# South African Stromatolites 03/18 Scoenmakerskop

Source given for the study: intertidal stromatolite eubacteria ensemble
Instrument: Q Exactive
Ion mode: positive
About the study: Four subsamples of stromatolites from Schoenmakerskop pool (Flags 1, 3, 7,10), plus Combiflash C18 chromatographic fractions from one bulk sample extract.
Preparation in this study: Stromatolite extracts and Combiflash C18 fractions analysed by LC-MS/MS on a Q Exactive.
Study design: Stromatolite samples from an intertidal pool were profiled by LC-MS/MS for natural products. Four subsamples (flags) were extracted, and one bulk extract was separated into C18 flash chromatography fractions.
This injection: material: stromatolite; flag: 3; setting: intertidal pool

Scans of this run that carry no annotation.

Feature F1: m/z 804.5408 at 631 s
86.0966 / 12%, 104.1070 / 1%, 124.9999 / 5%, 137.0594 / 1%, 184.0735 / 100%,
249.1498 / 1%, 307.1523 / 8%, 313.2730 / 2%, 419.2051 / 1%, 561.4167 / 3%,
683.4488 / 16%, 687.4423 / 3%, 717.4494 / 3%, 804.5427 / 5%

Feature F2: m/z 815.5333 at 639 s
95.0857 / 6%, 177.1283 / 5%, 270.8449 / 7%, 289.2154 / 6%, 290.2205 / 8%,
535.2897 / 9%, 537.2480 / 25%, 618.4809 / 23%, 775.5645 / 6%, 815.5325 / 100%

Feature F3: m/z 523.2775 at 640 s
81.0702 / 2%, 95.0856 / 2%, 97.0286 / 100%, 104.9682 / 2%, 115.0391 / 4%,
119.0856 / 2%, 121.1013 / 2%, 123.1166 / 2%, 136.9402 / 4%, 138.9560 / 2%,
142.9388 / 16%, 145.1019 / 2%, 234.9775 / 3%, 252.9882 / 11%

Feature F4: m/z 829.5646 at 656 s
91.9050 / 3%, 105.1084 / 3%, 137.0597 / 3%, 468.1535 / 4%, 476.7769 / 3%,
477.2274 / 7%, 523.2715 / 3%, 533.2567 / 14%, 535.2720 / 4%, 550.2582 / 15%,
551.2658 / 100%, 565.0769 / 3%, 797.5396 / 10%, 829.5639 / 95%

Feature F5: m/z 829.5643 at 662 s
79.0546 / 3%, 91.9025 / 3%, 107.0863 / 3%, 137.0597 / 4%, 463.2141 / 4%,
476.8464 / 3%, 478.2328 / 3%, 533.2568 / 18%, 550.2590 / 9%, 551.2657 / 59%,
555.9343 / 3%, 605.6370 / 3%, 797.5406 / 13%, 829.5637 / 100%

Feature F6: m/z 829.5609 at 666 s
76.1103 / 3%, 91.9058 / 5%, 100.1122 / 4%, 121.1002 / 4%, 258.0453 / 3%,
463.2143 / 5%, 533.2549 / 38%, 550.2572 / 14%, 551.2654 / 60%, 603.6539 / 4%,
609.1165 / 4%, 797.5397 / 11%, 829.5635 / 100%

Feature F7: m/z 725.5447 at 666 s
76.9084 / 5%, 91.9028 / 10%, 91.9076 / 6%, 95.0860 / 6%, 122.1011 / 6%,
177.1911 / 6%, 285.2444 / 14%, 350.7312 / 7%, 359.2582 / 6%, 401.3114 / 40%,
591.1384 / 8%, 725.5474 / 100%

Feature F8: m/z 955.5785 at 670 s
298.1671 / 4%, 529.2476 / 14%, 543.2132 / 5%, 544.2321 / 5%, 557.2377 / 16%,
585.2357 / 13%, 589.2665 / 6%, 599.2487 / 4%, 601.2285 / 4%, 616.2532 / 4%,
617.2612 / 100%, 659.2709 / 8%, 895.5576 / 20%, 937.5671 / 5%

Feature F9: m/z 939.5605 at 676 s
91.9051 / 8%, 497.2327 / 15%, 501.2251 / 35%, 515.2427 / 10%, 525.2233 / 11%,
551.2598 / 7%, 557.2524 / 25%, 569.2164 / 5%, 573.2476 / 96%, 574.2549 / 13%,
601.2421 / 10%, 629.2361 / 68%, 661.2645 / 52%, 939.5651 / 100%

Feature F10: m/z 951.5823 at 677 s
91.9031 / 3%, 91.9079 / 2%, 166.0863 / 5%, 227.1192 / 3%, 243.1493 / 9%,
271.1439 / 11%, 285.1599 / 100%, 295.1081 / 3%, 296.1523 / 4%, 339.1704 / 2%,
360.3108 / 2%, 673.2874 / 12%, 921.1627 / 2%, 951.5808 / 37%

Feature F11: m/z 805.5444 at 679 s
91.9052 / 9%, 95.0855 / 5%, 184.0745 / 4%, 235.7383 / 4%, 340.9464 / 4%,
497.3083 / 24%, 549.3011 / 8%, 737.5669 / 12%, 805.5417 / 100%

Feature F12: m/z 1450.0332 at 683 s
95.0857 / 4%, 102.0700 / 2%, 127.0393 / 3%, 285.2432 / 3%, 404.3180 / 2%,
410.0223 / 2%, 469.2772 / 23%, 495.2933 / 20%, 521.3110 / 3%, 564.6742 / 3%,
617.4576 / 2%, 723.3755 / 5%, 723.5026 / 96%, 749.5170 / 100%

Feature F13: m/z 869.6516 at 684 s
81.0703 / 2%, 91.9035 / 2%, 291.1940 / 12%, 599.4272 / 25%, 601.4435 / 14%,
869.6478 / 100%

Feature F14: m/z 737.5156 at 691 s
78.0531 / 2%, 89.8663 / 2%, 97.0283 / 3%, 132.1009 / 4%, 276.3260 / 3%,
483.2947 / 12%, 495.2891 / 12%, 737.5143 / 100%

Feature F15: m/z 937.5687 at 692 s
282.1349 / 3%, 297.1601 / 6%, 298.1676 / 4%, 501.2559 / 2%, 529.2468 / 20%,
544.2321 / 5%, 557.2395 / 14%, 585.2342 / 12%, 589.2673 / 8%, 601.2302 / 2%,
602.2374 / 3%, 617.2610 / 100%, 659.2733 / 2%, 895.5578 / 17%

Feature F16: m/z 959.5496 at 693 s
502.1990 / 7%, 523.2342 / 11%, 527.2040 / 6%, 530.1918 / 4%, 545.2162 / 100%,
563.2258 / 12%, 567.2244 / 8%, 577.2419 / 4%, 589.2027 / 5%, 599.2507 / 17%,
605.2383 / 17%, 649.2275 / 66%, 681.2535 / 37%, 959.5506 / 53%

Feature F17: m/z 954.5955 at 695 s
282.1371 / 2%, 297.1605 / 4%, 298.1682 / 2%, 529.2480 / 14%, 544.2310 / 9%,
557.2391 / 10%, 585.2342 / 5%, 589.2664 / 6%, 599.2502 / 2%, 601.2333 / 2%,
602.2359 / 5%, 617.2612 / 100%, 895.5578 / 21%, 937.5710 / 2%

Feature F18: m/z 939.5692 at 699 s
91.9041 / 19%, 552.2178 / 26%, 553.2226 / 55%, 556.1962 / 37%, 567.2363 / 37%,
585.2469 / 26%, 601.2314 / 18%, 611.2265 / 32%, 617.2755 / 17%, 629.2291 / 45%,
643.2474 / 16%, 657.3403 / 16%, 659.3625 / 20%, 661.2597 / 100%

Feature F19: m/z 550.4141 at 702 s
81.0701 / 83%, 93.0701 / 59%, 95.0856 / 100%, 107.0856 / 66%, 119.0856 / 97%,
133.0648 / 61%, 133.1012 / 93%, 145.1012 / 54%, 147.1167 / 78%, 157.1017 / 89%,
171.1178 / 66%, 173.1322 / 71%, 185.1328 / 52%, 209.1324 / 58%

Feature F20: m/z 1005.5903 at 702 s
91.9015 / 3%, 91.9066 / 4%, 300.3238 / 3%, 325.1532 / 8%, 337.1530 / 18%,
413.1345 / 3%, 547.1917 / 3%, 579.2250 / 7%, 611.2507 / 5%, 621.2327 / 4%,
653.2617 / 5%, 695.2725 / 15%, 727.2951 / 67%, 1005.5934 / 100%

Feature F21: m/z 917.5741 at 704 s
500.2197 / 8%, 519.2395 / 6%, 530.2314 / 9%, 545.2554 / 10%, 551.2672 / 9%,
561.2496 / 34%, 563.2283 / 5%, 589.2461 / 26%, 621.2711 / 100%, 623.2499 / 18%,
638.2709 / 6%, 639.2839 / 33%, 899.5723 / 17%, 917.5790 / 12%

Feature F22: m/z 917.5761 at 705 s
500.2224 / 7%, 519.2383 / 6%, 530.2314 / 7%, 545.2543 / 8%, 546.2251 / 5%,
551.2638 / 7%, 561.2501 / 30%, 565.2471 / 4%, 589.2454 / 24%, 621.2710 / 100%,
623.2513 / 17%, 639.2830 / 31%, 899.5717 / 15%, 917.5801 / 13%

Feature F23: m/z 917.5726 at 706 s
500.2217 / 9%, 515.2444 / 7%, 519.2389 / 6%, 530.2301 / 4%, 545.2549 / 11%,
546.2250 / 4%, 551.2679 / 7%, 561.2494 / 35%, 589.2427 / 27%, 621.2715 / 100%,
623.2512 / 17%, 639.2813 / 38%, 899.5677 / 14%, 917.5832 / 16%

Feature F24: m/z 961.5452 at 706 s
91.9024 / 2%, 167.8781 / 1%, 310.3431 / 1%, 343.3232 / 1%, 510.2034 / 4%,
539.2419 / 100%, 560.2171 / 2%, 561.2250 / 14%, 570.2476 / 1%, 615.2563 / 4%,
619.2282 / 3%, 893.5557 / 17%, 915.5380 / 4%, 955.1439 / 1%

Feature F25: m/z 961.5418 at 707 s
207.1770 / 1%, 510.2027 / 3%, 538.2330 / 2%, 539.2420 / 100%, 560.2090 / 2%,
561.2249 / 14%, 605.2134 / 2%, 615.2509 / 7%, 619.2268 / 4%, 721.3181 / 2%,
829.9216 / 2%, 893.5535 / 20%, 915.5377 / 4%

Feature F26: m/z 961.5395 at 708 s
84.9319 / 1%, 91.9035 / 2%, 120.9789 / 1%, 127.8523 / 1%, 164.1184 / 1%,
338.8554 / 1%, 538.2333 / 2%, 539.2419 / 100%, 561.2251 / 16%, 615.2606 / 4%,
619.2266 / 6%, 893.5517 / 13%, 915.5288 / 5%

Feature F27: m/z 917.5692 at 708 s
378.4301 / 6%, 500.2222 / 7%, 519.2364 / 8%, 530.2296 / 9%, 545.2548 / 6%,
551.2656 / 9%, 561.2479 / 32%, 589.2438 / 35%, 621.2703 / 100%, 623.2552 / 14%,
625.7639 / 5%, 638.2698 / 6%, 639.2820 / 50%, 899.5613 / 13%

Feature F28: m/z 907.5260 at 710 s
171.0787 / 2%, 245.0493 / 2%, 524.2186 / 3%, 525.2272 / 15%, 553.2210 / 100%,
579.2278 / 3%, 629.2396 / 14%, 731.5823 / 2%, 907.5378 / 8%

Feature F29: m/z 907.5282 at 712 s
92.9137 / 2%, 225.7836 / 2%, 503.2693 / 2%, 524.2211 / 4%, 525.2257 / 15%,
553.2209 / 100%, 597.2146 / 4%, 629.2358 / 19%, 907.5349 / 11%

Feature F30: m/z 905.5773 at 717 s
91.9039 / 2%, 435.2177 / 2%, 449.1971 / 2%, 493.2250 / 8%, 494.2323 / 5%,
495.2396 / 3%, 507.2357 / 5%, 535.2320 / 2%, 549.2480 / 2%, 567.2607 / 88%,
595.2562 / 10%, 626.2738 / 36%, 627.2827 / 100%, 905.5762 / 78%

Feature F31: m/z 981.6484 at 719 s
85.0286 / 7%, 91.9043 / 3%, 97.0283 / 6%, 109.0288 / 2%, 121.1010 / 2%,
127.0396 / 2%, 217.0683 / 2%, 361.1118 / 10%, 377.1066 / 3%, 379.1227 / 4%,
419.1526 / 11%, 699.3928 / 46%, 777.5389 / 2%, 981.6488 / 100%

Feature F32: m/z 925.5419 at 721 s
91.0574 / 4%, 91.9033 / 3%, 299.0628 / 2%, 355.0711 / 3%, 356.0732 / 2%,
359.0291 / 3%, 360.0313 / 3%, 510.2009 / 2%, 539.2056 / 100%, 571.2282 / 5%,
583.1931 / 3%, 615.2219 / 15%, 647.2480 / 46%, 925.5431 / 26%

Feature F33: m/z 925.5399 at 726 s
91.9042 / 9%, 516.2351 / 11%, 525.2149 / 12%, 526.2136 / 7%, 539.2058 / 100%,
543.2238 / 19%, 544.2275 / 7%, 560.2277 / 46%, 601.2295 / 7%, 615.2223 / 19%,
629.2228 / 31%, 646.2293 / 5%, 647.2445 / 38%, 925.5378 / 22%

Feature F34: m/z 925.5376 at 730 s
525.2136 / 11%, 526.2123 / 14%, 527.2043 / 12%, 539.2071 / 10%, 543.2263 / 8%,
544.2274 / 12%, 556.1948 / 7%, 560.2262 / 13%, 571.2320 / 100%, 588.2205 / 8%,
629.2291 / 7%, 646.2307 / 6%, 647.2403 / 22%, 925.5424 / 13%

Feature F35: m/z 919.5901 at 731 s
75.0445 / 5%, 461.1981 / 4%, 507.2409 / 9%, 509.2546 / 3%, 535.2321 / 7%,
567.2620 / 4%, 581.2764 / 72%, 594.2468 / 10%, 609.2726 / 21%, 622.2773 / 7%,
623.2728 / 9%, 640.2889 / 42%, 641.2979 / 100%, 919.5931 / 84%

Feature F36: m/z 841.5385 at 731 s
88.9973 / 2%, 104.9924 / 10%, 116.9922 / 4%, 160.9823 / 5%, 221.0034 / 3%,
279.0455 / 8%, 327.2281 / 13%, 383.2554 / 2%, 499.2650 / 3%, 537.3005 / 2%,
541.2763 / 3%, 559.2861 / 50%, 823.5978 / 10%, 841.5405 / 100%

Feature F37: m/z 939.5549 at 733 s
524.2137 / 9%, 552.2139 / 84%, 553.2194 / 11%, 556.1912 / 9%, 567.2377 / 41%,
570.2244 / 14%, 585.2517 / 20%, 602.2463 / 20%, 611.2275 / 42%, 617.2736 / 50%,
629.2306 / 20%, 643.2589 / 20%, 661.2645 / 100%, 939.5560 / 84%

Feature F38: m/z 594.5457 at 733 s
81.0701 / 26%, 93.0699 / 22%, 95.0856 / 47%, 109.1015 / 20%, 121.1010 / 19%,
133.1008 / 20%, 135.1169 / 18%, 287.2737 / 39%, 304.3001 / 100%, 322.3107 / 62%,
426.3579 / 25%, 532.5090 / 19%, 558.5240 / 36%, 576.5356 / 61%

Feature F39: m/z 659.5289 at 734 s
81.0705 / 1%, 90.8843 / 1%, 139.8256 / 1%, 175.2100 / 1%, 359.2673 / 35%,
373.2828 / 9%, 387.2984 / 12%, 540.9103 / 1%, 641.5690 / 1%, 659.5271 / 100%

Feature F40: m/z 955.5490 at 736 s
91.9033 / 2%, 347.0963 / 2%, 405.1393 / 3%, 524.1851 / 2%, 525.1898 / 5%,
526.2000 / 4%, 569.2163 / 100%, 585.2315 / 2%, 613.2129 / 3%, 645.2321 / 16%,
659.3593 / 8%, 673.3797 / 2%, 677.2587 / 47%, 699.3932 / 4%

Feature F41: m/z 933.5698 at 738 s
87.0189 / 5%, 91.9045 / 11%, 107.0960 / 5%, 143.8817 / 5%, 158.8974 / 5%,
460.3773 / 5%, 517.2227 / 9%, 563.2297 / 46%, 573.5880 / 7%, 591.2229 / 21%,
595.2559 / 32%, 623.2508 / 100%, 655.2757 / 49%, 860.5374 / 6%

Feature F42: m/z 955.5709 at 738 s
85.0287 / 5%, 91.9057 / 6%, 405.1361 / 12%, 441.1944 / 5%, 525.1904 / 7%,
538.2166 / 8%, 569.2171 / 100%, 585.2319 / 7%, 613.2039 / 11%, 645.2350 / 17%,
659.3665 / 20%, 677.2606 / 83%, 699.3975 / 6%, 923.5433 / 6%

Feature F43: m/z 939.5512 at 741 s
469.1877 / 18%, 501.2156 / 13%, 523.1969 / 8%, 524.2038 / 12%, 541.2070 / 10%,
542.2109 / 14%, 552.2134 / 10%, 573.2365 / 16%, 574.2423 / 100%, 601.2296 / 11%,
629.2278 / 14%, 660.2426 / 10%, 661.2554 / 31%, 939.5560 / 16%

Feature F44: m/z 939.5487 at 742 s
469.1870 / 16%, 501.2149 / 12%, 523.1971 / 7%, 524.2011 / 12%, 541.2078 / 12%,
542.2119 / 16%, 573.2378 / 19%, 574.2422 / 100%, 601.2313 / 11%, 629.2285 / 14%,
660.2424 / 11%, 661.2510 / 29%, 852.5400 / 7%, 939.5602 / 10%

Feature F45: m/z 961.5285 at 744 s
91.9051 / 8%, 261.0774 / 4%, 318.3022 / 4%, 374.9528 / 4%, 491.9962 / 4%,
525.2164 / 5%, 547.1942 / 10%, 579.2251 / 36%, 595.2173 / 100%, 609.1977 / 6%,
682.2242 / 73%, 800.7870 / 4%

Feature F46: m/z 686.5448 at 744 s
92.8689 / 1%, 94.0962 / 1%, 220.0694 / 1%, 309.9646 / 1%, 386.2856 / 1%,
444.3201 / 50%, 465.8917 / 1%, 532.5066 / 1%, 618.4103 / 1%, 618.5441 / 11%,
639.8832 / 1%, 686.5454 / 100%

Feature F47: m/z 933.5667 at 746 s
91.9025 / 3%, 232.2077 / 2%, 347.3293 / 2%, 517.2224 / 9%, 535.2328 / 4%,
545.2180 / 3%, 547.2310 / 9%, 563.2284 / 55%, 591.2230 / 15%, 595.2544 / 23%,
623.2496 / 100%, 654.2689 / 3%, 655.2772 / 20%, 865.6549 / 12%

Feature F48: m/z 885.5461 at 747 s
91.9062 / 2%, 447.2180 / 3%, 473.1956 / 4%, 474.2059 / 4%, 475.2129 / 5%,
487.2047 / 2%, 519.2388 / 9%, 533.2527 / 4%, 547.2335 / 92%, 579.2592 / 8%,
593.2742 / 6%, 606.2490 / 10%, 607.2545 / 100%, 857.5568 / 6%

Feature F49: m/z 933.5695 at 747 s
91.9064 / 5%, 97.1009 / 5%, 342.9068 / 6%, 491.2044 / 7%, 517.2204 / 7%,
563.2275 / 57%, 591.2216 / 15%, 595.2542 / 20%, 622.2458 / 6%, 623.2509 / 100%,
638.2601 / 6%, 639.2678 / 8%, 655.2700 / 20%, 865.6550 / 24%

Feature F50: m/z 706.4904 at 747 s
91.9037 / 11%, 132.1017 / 6%, 236.1494 / 43%, 287.8633 / 8%, 368.8341 / 7%,
383.1404 / 29%, 435.8428 / 6%, 439.2028 / 65%, 446.3464 / 18%, 495.2659 / 100%,
551.3289 / 45%, 607.3925 / 55%, 638.4100 / 23%, 663.4523 / 39%

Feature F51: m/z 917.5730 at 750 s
451.2484 / 11%, 463.2120 / 6%, 519.2391 / 23%, 536.2401 / 19%, 537.2488 / 9%,
551.2651 / 50%, 565.2435 / 12%, 579.2565 / 8%, 606.2430 / 18%, 607.2471 / 18%,
621.2706 / 11%, 638.2726 / 11%, 639.2805 / 100%, 917.5737 / 52%

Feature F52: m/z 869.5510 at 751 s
89.0728 / 2%, 166.9053 / 2%, 459.2166 / 7%, 460.2253 / 5%, 461.2373 / 4%,
473.2324 / 3%, 519.2382 / 3%, 533.2541 / 100%, 592.2666 / 36%, 593.2754 / 93%,
593.3704 / 5%, 869.5447 / 62%

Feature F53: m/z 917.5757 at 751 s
451.2503 / 7%, 519.2383 / 17%, 536.2422 / 14%, 537.2495 / 8%, 547.2216 / 11%,
551.2653 / 50%, 565.2424 / 12%, 606.2403 / 13%, 607.2474 / 10%, 608.2648 / 10%,
621.2762 / 15%, 638.2720 / 13%, 639.2814 / 100%, 917.5756 / 50%

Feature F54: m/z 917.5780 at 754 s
465.2267 / 19%, 503.2457 / 60%, 521.2548 / 18%, 547.2315 / 15%, 551.2658 / 26%,
552.2746 / 18%, 565.2462 / 33%, 579.2586 / 49%, 607.2570 / 29%, 621.2716 / 69%,
638.2747 / 11%, 639.2812 / 100%, 885.5476 / 36%, 917.5700 / 51%

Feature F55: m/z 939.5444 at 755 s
469.1881 / 7%, 513.1769 / 12%, 514.1796 / 14%, 525.2130 / 24%, 526.2162 / 29%,
543.2245 / 11%, 555.1888 / 14%, 556.1912 / 26%, 574.2429 / 12%, 601.2297 / 65%,
602.2323 / 100%, 629.2249 / 44%, 661.2454 / 7%, 880.5331 / 8%

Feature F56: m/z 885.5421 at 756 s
91.9019 / 4%, 91.9072 / 3%, 473.1992 / 3%, 474.2083 / 4%, 475.2155 / 7%,
519.2419 / 9%, 547.2338 / 92%, 551.2662 / 3%, 571.8416 / 3%, 579.2619 / 9%,
606.2457 / 16%, 607.2551 / 100%, 753.5455 / 3%, 857.5624 / 5%

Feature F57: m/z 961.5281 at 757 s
194.9628 / 3%, 198.7896 / 4%, 224.1540 / 4%, 410.4676 / 3%, 481.6926 / 3%,
525.2120 / 11%, 534.1902 / 4%, 547.1959 / 31%, 579.2229 / 100%, 595.2129 / 5%,
623.2123 / 85%, 651.2073 / 61%, 672.9273 / 4%, 682.2256 / 37%

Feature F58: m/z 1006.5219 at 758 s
91.9043 / 8%, 111.9689 / 3%, 219.9671 / 3%, 227.1536 / 3%, 513.1774 / 6%,
525.2142 / 34%, 527.1917 / 4%, 555.1862 / 14%, 601.2296 / 100%, 628.2150 / 9%,
660.2415 / 15%, 879.5243 / 8%, 938.5228 / 6%, 952.4171 / 3%

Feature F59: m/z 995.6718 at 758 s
91.1189 / 4%, 91.9048 / 9%, 97.9381 / 4%, 209.9793 / 4%, 229.8533 / 5%,
322.1201 / 5%, 347.0906 / 5%, 377.2977 / 5%, 685.3784 / 29%, 713.4037 / 15%,
832.5980 / 6%, 964.7604 / 6%, 995.6656 / 100%

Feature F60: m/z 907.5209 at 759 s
322.3615 / 3%, 337.2734 / 4%, 513.1746 / 9%, 525.2163 / 24%, 553.2200 / 18%,
601.2307 / 29%, 629.2251 / 100%

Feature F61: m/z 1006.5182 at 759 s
102.0456 / 3%, 305.3200 / 3%, 502.4664 / 3%, 513.1791 / 11%, 525.2134 / 23%,
527.1916 / 4%, 546.9605 / 3%, 555.1873 / 14%, 586.2058 / 4%, 601.2298 / 100%,
628.2100 / 8%, 660.2429 / 11%, 879.5252 / 8%, 938.5194 / 3%

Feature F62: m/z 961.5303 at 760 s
91.9034 / 6%, 360.2330 / 3%, 511.3336 / 4%, 519.1620 / 5%, 525.2154 / 15%,
539.2362 / 3%, 547.1953 / 41%, 579.2229 / 100%, 597.2762 / 5%, 623.2114 / 98%,
636.2258 / 3%, 651.2076 / 55%, 682.2236 / 45%, 685.2883 / 3%

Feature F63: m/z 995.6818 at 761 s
91.9024 / 20%, 155.1496 / 15%, 233.0742 / 16%, 347.0947 / 22%, 405.1372 / 49%,
476.1540 / 18%, 571.2189 / 24%, 685.3732 / 100%, 713.4041 / 70%

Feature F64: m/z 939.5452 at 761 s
513.1765 / 10%, 514.1773 / 11%, 525.2138 / 18%, 526.2158 / 25%, 543.2240 / 12%,
552.2146 / 6%, 555.1860 / 7%, 556.1926 / 18%, 574.2438 / 12%, 601.2296 / 59%,
602.2325 / 100%, 629.2258 / 32%, 661.2531 / 19%, 939.5543 / 10%

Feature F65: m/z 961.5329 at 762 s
91.9048 / 14%, 525.2123 / 16%, 539.2391 / 18%, 547.1961 / 30%, 579.2216 / 100%,
597.2714 / 26%, 598.2827 / 9%, 623.2118 / 91%, 651.2047 / 61%, 667.2721 / 15%,
682.2264 / 55%, 685.2835 / 18%, 893.5572 / 10%, 913.9657 / 9%

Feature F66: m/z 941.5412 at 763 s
499.2126 / 4%, 527.2054 / 100%, 549.2135 / 3%, 558.1963 / 4%, 559.2314 / 19%,
581.2393 / 32%, 603.2263 / 14%, 604.2294 / 8%, 630.2281 / 3%, 631.2189 / 18%,
663.2441 / 8%, 859.5349 / 8%, 881.5196 / 16%, 941.5401 / 17%

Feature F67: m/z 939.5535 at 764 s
526.2154 / 27%, 543.2269 / 24%, 552.2143 / 50%, 556.1943 / 82%, 567.2372 / 48%,
585.2495 / 40%, 586.2503 / 19%, 587.2511 / 23%, 601.2314 / 47%, 602.2332 / 89%,
611.2286 / 18%, 629.2253 / 100%, 661.2626 / 91%, 939.5558 / 76%

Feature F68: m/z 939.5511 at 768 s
497.1814 / 10%, 552.2152 / 28%, 556.1957 / 100%, 567.2380 / 23%, 585.2477 / 31%,
586.2493 / 22%, 587.2515 / 22%, 601.2305 / 12%, 602.2368 / 9%, 611.2238 / 12%,
629.2252 / 81%, 643.2509 / 10%, 661.2576 / 55%, 939.5504 / 61%

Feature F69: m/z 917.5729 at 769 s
458.2104 / 15%, 503.2436 / 19%, 551.2642 / 15%, 561.2512 / 20%, 565.2415 / 14%,
579.2634 / 31%, 581.2668 / 12%, 621.2709 / 100%, 623.2483 / 13%, 638.2708 / 12%,
639.2825 / 78%, 640.2826 / 12%, 899.5684 / 19%, 917.5681 / 48%

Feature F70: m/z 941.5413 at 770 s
91.9058 / 7%, 527.2058 / 100%, 557.2022 / 5%, 558.2009 / 18%, 559.2313 / 27%,
571.2087 / 5%, 581.2397 / 46%, 587.2600 / 12%, 630.2309 / 7%, 631.2243 / 19%,
663.2445 / 14%, 859.5479 / 7%, 881.5206 / 23%, 941.5383 / 70%

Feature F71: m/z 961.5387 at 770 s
351.2246 / 2%, 502.5948 / 3%, 510.2035 / 3%, 539.2415 / 100%, 549.3710 / 2%,
561.2237 / 10%, 604.3438 / 4%, 615.2568 / 10%, 636.2230 / 3%, 637.2433 / 4%,
723.8915 / 2%, 893.5517 / 27%, 915.5338 / 6%, 931.2984 / 3%

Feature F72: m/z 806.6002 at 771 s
100.1119 / 3%, 144.1017 / 10%, 236.1492 / 46%, 289.2159 / 4%, 399.7227 / 3%,
482.3836 / 4%, 500.3915 / 8%, 506.3461 / 5%, 524.3594 / 20%, 616.5632 / 8%,
652.1384 / 3%, 738.5634 / 4%, 788.6044 / 70%, 806.5925 / 100%

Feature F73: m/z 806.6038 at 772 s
91.0544 / 4%, 91.9024 / 6%, 144.1018 / 13%, 162.1122 / 5%, 236.1494 / 53%,
236.1717 / 5%, 482.3857 / 8%, 500.3909 / 13%, 506.3422 / 7%, 524.3600 / 23%,
616.5622 / 11%, 719.5193 / 4%, 788.6022 / 83%, 806.5954 / 100%

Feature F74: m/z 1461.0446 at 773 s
91.9025 / 2%, 234.2175 / 1%, 510.2010 / 3%, 511.2003 / 1%, 538.2322 / 2%,
539.2417 / 100%, 540.2445 / 54%, 551.1650 / 2%, 615.2545 / 9%, 616.2614 / 4%,
893.3907 / 2%, 893.5553 / 18%, 894.5596 / 30%, 1133.0167 / 2%

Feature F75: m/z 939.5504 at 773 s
91.9017 / 5%, 91.9066 / 5%, 161.8982 / 4%, 497.1818 / 13%, 537.2266 / 59%,
556.1960 / 100%, 569.2002 / 5%, 587.2231 / 5%, 602.2273 / 4%, 613.2426 / 6%,
629.2269 / 77%, 645.2678 / 12%, 661.2673 / 16%, 939.5524 / 32%

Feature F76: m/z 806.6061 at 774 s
91.9048 / 7%, 100.1120 / 4%, 144.1020 / 13%, 210.7533 / 4%, 236.1496 / 61%,
482.3838 / 9%, 500.3920 / 9%, 506.3484 / 4%, 524.3597 / 21%, 616.5672 / 11%,
719.5184 / 5%, 753.3577 / 4%, 788.6033 / 82%, 806.5959 / 100%

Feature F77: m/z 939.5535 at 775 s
91.9029 / 7%, 91.9076 / 4%, 466.8911 / 5%, 488.3106 / 4%, 497.1815 / 17%,
537.2252 / 72%, 556.1954 / 100%, 569.1964 / 5%, 613.2419 / 6%, 629.2256 / 86%,
645.2623 / 11%, 661.2567 / 11%, 662.5404 / 4%, 939.5604 / 35%

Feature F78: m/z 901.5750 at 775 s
91.9055 / 9%, 485.2335 / 17%, 487.2448 / 5%, 503.2448 / 10%, 515.2457 / 21%,
531.2385 / 61%, 549.2452 / 6%, 559.2345 / 28%, 563.2722 / 45%, 590.2503 / 5%,
591.2603 / 100%, 623.2895 / 27%, 869.5564 / 8%, 901.5666 / 12%

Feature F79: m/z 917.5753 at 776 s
465.2279 / 23%, 503.2444 / 64%, 521.2508 / 12%, 531.2413 / 17%, 551.2642 / 24%,
552.2728 / 21%, 563.2656 / 13%, 565.2438 / 64%, 579.2601 / 59%, 591.2625 / 33%,
607.2559 / 14%, 621.2758 / 12%, 639.2831 / 100%, 917.5682 / 65%

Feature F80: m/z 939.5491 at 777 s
91.9035 / 8%, 167.0023 / 5%, 497.1833 / 16%, 537.2252 / 57%, 556.1952 / 100%,
569.2040 / 9%, 587.2222 / 4%, 601.2284 / 8%, 602.2321 / 5%, 613.2427 / 8%,
629.2267 / 96%, 645.2681 / 9%, 661.2522 / 18%, 939.5548 / 36%

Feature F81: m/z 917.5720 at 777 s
465.2291 / 21%, 503.2444 / 43%, 521.2543 / 13%, 531.2387 / 16%, 551.2648 / 22%,
552.2710 / 23%, 563.2621 / 13%, 565.2444 / 79%, 579.2606 / 65%, 591.2610 / 29%,
621.2717 / 14%, 623.2830 / 14%, 639.2836 / 100%, 917.5685 / 63%

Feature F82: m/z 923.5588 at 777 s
91.9033 / 2%, 299.1929 / 1%, 395.8528 / 1%, 509.9988 / 1%, 522.2025 / 2%,
526.1992 / 4%, 537.2260 / 100%, 569.2158 / 16%, 581.2163 / 2%, 613.2416 / 11%,
645.2682 / 20%, 665.8060 / 1%, 778.2758 / 1%, 923.5629 / 24%

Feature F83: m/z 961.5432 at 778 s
91.9059 / 5%, 106.8800 / 3%, 180.0051 / 2%, 191.7771 / 2%, 248.0517 / 3%,
539.2421 / 100%, 561.2232 / 10%, 601.2557 / 3%, 615.2549 / 9%, 637.2338 / 4%,
893.5530 / 32%, 915.5349 / 7%, 923.9139 / 3%

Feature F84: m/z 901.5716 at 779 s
475.2136 / 4%, 485.2330 / 15%, 503.2468 / 8%, 515.2436 / 18%, 521.2170 / 8%,
531.2384 / 50%, 559.2355 / 22%, 563.2230 / 52%, 581.2379 / 11%, 591.2603 / 100%,
622.2476 / 6%, 623.2489 / 40%, 869.5555 / 5%, 901.5746 / 11%

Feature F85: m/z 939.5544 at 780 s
447.2554 / 4%, 497.1821 / 14%, 514.2346 / 9%, 524.1660 / 3%, 537.2248 / 16%,
553.2174 / 7%, 556.1956 / 100%, 567.2397 / 4%, 569.2019 / 5%, 570.2239 / 4%,
574.2006 / 4%, 629.2276 / 98%, 661.2590 / 13%, 939.5562 / 21%

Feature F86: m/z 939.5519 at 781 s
91.9033 / 3%, 497.1803 / 12%, 514.2360 / 5%, 537.2256 / 17%, 553.2187 / 5%,
556.1953 / 92%, 567.2399 / 4%, 569.2051 / 7%, 570.2221 / 5%, 587.2233 / 7%,
629.2276 / 100%, 661.2632 / 18%, 895.7641 / 3%, 939.5541 / 20%

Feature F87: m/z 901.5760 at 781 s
459.2187 / 4%, 485.2340 / 10%, 486.2046 / 3%, 503.2458 / 9%, 515.2439 / 16%,
531.2390 / 49%, 559.2346 / 20%, 563.2708 / 34%, 581.2363 / 3%, 591.2603 / 100%,
622.2765 / 7%, 623.2894 / 26%, 869.5578 / 6%, 901.5779 / 11%

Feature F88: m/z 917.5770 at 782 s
465.2287 / 24%, 480.2523 / 10%, 491.2069 / 9%, 503.2440 / 74%, 521.2554 / 30%,
551.2670 / 9%, 552.2736 / 20%, 565.2446 / 73%, 579.2607 / 90%, 580.2647 / 13%,
607.2535 / 15%, 639.2821 / 100%, 885.5505 / 9%, 917.5737 / 63%

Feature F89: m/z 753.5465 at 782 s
91.9061 / 5%, 577.5168 / 17%, 725.0750 / 4%, 735.5644 / 11%, 748.2533 / 4%,
753.5480 / 100%

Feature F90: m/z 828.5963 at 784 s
85.0288 / 2%, 91.9041 / 3%, 113.0596 / 4%, 329.2086 / 2%, 347.2199 / 26%,
399.1928 / 2%, 417.2980 / 2%, 459.2719 / 4%, 587.4294 / 6%, 685.5003 / 3%,
725.5253 / 8%, 741.5273 / 100%, 769.5190 / 6%, 828.5987 / 30%

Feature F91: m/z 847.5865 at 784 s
80.9510 / 2%, 91.9049 / 3%, 143.1176 / 2%, 153.0045 / 2%, 163.1253 / 2%,
400.3667 / 2%, 537.2996 / 15%, 565.3346 / 11%, 569.2629 / 4%, 847.5881 / 100%
